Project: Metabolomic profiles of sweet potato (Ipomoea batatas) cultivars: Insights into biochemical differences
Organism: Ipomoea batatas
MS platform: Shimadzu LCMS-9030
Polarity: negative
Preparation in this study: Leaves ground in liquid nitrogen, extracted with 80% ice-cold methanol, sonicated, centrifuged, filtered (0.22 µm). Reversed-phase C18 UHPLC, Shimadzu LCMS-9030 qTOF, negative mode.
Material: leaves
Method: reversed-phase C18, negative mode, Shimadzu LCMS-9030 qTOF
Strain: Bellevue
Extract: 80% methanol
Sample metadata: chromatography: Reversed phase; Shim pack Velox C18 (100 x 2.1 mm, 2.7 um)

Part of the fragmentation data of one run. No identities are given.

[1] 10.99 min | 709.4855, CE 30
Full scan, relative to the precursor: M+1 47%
strong (>30%): 279.2335

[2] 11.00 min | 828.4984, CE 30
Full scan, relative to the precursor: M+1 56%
strong (>30%): 130.9438 100.9333

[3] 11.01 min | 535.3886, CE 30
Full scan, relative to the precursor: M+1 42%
strong (>30%): 489.3736

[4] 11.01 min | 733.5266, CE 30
strong (>30%): 722.9516

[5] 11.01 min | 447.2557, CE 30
strong (>30%): 279.2337

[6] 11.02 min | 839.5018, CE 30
strong (>30%): 839.5000

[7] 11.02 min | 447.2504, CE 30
strong (>30%): 279.2328

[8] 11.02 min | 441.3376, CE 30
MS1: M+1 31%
strong (>30%): 441.3390
medium (5-30%): 145.0292

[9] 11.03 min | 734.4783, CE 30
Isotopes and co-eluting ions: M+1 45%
strong (>30%): 277.2181 734.4740

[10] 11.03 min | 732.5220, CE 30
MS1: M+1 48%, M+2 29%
strong (>30%): 732.5256 696.5493

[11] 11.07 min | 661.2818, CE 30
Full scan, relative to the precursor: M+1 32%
strong (>30%): 152.9954 171.0057
medium (5-30%): 648.9158

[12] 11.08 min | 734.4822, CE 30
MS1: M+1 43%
strong (>30%): 277.2166
medium (5-30%): 734.4739
